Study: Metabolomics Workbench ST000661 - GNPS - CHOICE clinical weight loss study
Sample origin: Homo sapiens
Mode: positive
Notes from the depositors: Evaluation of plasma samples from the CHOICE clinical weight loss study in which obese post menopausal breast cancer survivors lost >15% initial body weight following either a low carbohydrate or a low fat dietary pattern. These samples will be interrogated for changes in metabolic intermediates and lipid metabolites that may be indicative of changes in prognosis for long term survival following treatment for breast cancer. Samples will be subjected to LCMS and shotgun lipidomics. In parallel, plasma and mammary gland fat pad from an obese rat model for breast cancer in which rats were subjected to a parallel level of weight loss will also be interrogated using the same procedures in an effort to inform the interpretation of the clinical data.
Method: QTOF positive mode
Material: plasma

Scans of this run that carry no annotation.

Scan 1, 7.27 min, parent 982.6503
184.0732:120 788.6132:999 982.6483:166

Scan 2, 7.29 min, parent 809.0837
146.9870:71 184.0710:480 203.1703:84 294.3237:201 307.3011:51 361.2758:492 392.2951:291 493.6808:87 624.5709:392 625.5673:871 748.5573:147 749.5071:107 749.5602:999 749.5969:260

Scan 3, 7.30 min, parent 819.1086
184.0738:654 185.0755:267 504.3440:97 620.5909:172 634.6197:87 635.6262:109 758.5322:95 759.5212:71 759.6137:59 760.6095:107 790.5217:97 815.6276:99 815.6386:123 819.1141:999

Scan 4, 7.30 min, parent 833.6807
610.5791:21 650.5829:695 774.5740:999 830.9996:24

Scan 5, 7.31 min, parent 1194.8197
184.0690:26 729.2807:34 731.4166:50 785.3653:49 787.4614:21 788.6354:32 811.5968:27 811.6704:58 812.6545:69 814.6323:27 834.6592:21 841.4183:33 897.4688:46 1194.8146:999

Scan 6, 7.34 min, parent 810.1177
125.0033:48 184.0725:999 184.0965:39 185.0746:116 626.5800:374 750.5820:312 750.5994:114 810.1183:40

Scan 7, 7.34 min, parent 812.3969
125.0012:49 184.0738:999 185.0754:85 794.6545:52 809.0875:23 810.1002:30

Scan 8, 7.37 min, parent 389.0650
116.9685:467 134.9813:44 152.9976:21 195.0360:999 329.0110:54 371.0504:191 389.0633:104

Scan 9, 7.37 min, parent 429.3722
71.0886:98 128.0615:44 165.0895:999 165.1069:218 193.0220:27 205.1255:83 429.3667:532

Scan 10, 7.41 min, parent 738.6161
236.2357:118 264.2663:54 340.3576:13 378.2985:14 558.5560:99 558.5796:67 560.5757:101 736.2872:10 738.6195:999

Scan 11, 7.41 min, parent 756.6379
184.0734:112 236.2398:238 264.2646:44 364.2947:67 546.5645:42 558.5639:115 560.5819:42 576.5715:445 594.5786:50 605.5422:46 615.5672:200 738.6208:999 738.6696:52 756.6323:479

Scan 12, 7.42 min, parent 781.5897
184.0738:61 598.5453:22 639.5631:42 640.5755:687 722.5015:20 722.5475:49 781.5864:999

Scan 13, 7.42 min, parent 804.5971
184.0727:999 185.0780:299 186.0764:79 361.2745:461 387.2894:320 418.3063:171 444.3230:569 621.4899:137 663.5771:307 745.4714:107 745.5061:64 746.5965:150 746.6154:122 802.0877:67

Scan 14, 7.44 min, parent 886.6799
165.0911:43 184.0734:36 261.2211:70 357.2399:60 367.2197:71 385.2328:95 403.2460:146 421.2585:119 431.3838:164 439.2691:583 703.5661:278 826.5593:106 827.5538:279 886.6767:999

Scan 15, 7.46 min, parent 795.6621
184.0729:25 612.5694:566 736.5620:999 793.1149:44

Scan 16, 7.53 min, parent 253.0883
59.0637:437 88.9381:55 114.9548:26 116.9683:945 134.9789:59 152.9905:23 195.0365:999 253.0891:108

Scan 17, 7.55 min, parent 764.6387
184.0733:100 185.0771:28 262.2526:123 579.5353:999 584.5726:54 584.5941:25 586.5886:23 623.5011:57 663.4491:31

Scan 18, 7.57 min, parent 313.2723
91.0548:106 91.0641:318 95.0895:108 149.0256:999

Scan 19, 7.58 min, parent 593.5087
151.1499:46 245.2234:117 257.2505:40 263.2348:61 265.2612:20 311.2577:42 313.2764:399 313.3029:88 337.2668:413 339.2939:195 575.4996:962 575.5634:451 593.5169:999

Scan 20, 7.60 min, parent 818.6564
184.0732:108 185.0793:19 598.5844:17 616.5987:11 616.6285:13 656.6354:18 677.6016:23 759.5237:52 759.5501:15 759.6234:15 760.5870:121 789.0758:10 816.0372:15 818.6476:999

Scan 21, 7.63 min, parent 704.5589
184.0741:180 307.2925:207 313.2756:260 313.2891:50 392.2985:422 704.5533:999

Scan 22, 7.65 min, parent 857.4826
86.0984:28 116.9686:30 125.0001:72 166.0628:70 184.0735:999 195.0356:570 264.2682:22 612.5984:38 612.6235:25 795.6743:228 813.6829:211 857.4823:823

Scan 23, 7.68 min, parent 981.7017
184.0725:186 787.6665:999 981.6994:163

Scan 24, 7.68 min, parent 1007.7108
184.0729:129 813.6823:999 1007.7162:198

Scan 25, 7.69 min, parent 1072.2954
281.0538:91 341.0121:21 341.0287:25 355.0692:189 371.1019:125 415.0383:21 429.0918:153 445.1190:118 503.1170:143 519.1260:62 577.1268:33 1037.2604:103 1037.2858:24 1072.3075:999

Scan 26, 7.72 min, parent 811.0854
125.0002:23 184.0740:409 586.5856:28 626.5829:219 627.5925:574 627.6279:29 710.6317:21 750.5715:109 751.5815:999 792.8575:22

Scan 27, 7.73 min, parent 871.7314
184.0742:238 812.5726:64 813.6117:32 813.6858:999 871.7297:114

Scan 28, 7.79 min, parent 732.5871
85.1035:19 184.0748:108 185.0809:66 591.5722:433 591.5999:50 732.5849:999

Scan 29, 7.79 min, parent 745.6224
184.0742:206 378.3710:22 392.3825:23 586.5995:468 604.5534:85 604.5999:999 684.5621:211 727.6104:93 745.6160:952

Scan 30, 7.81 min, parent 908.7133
184.0730:130 445.1071:29 850.6719:999 908.7200:220
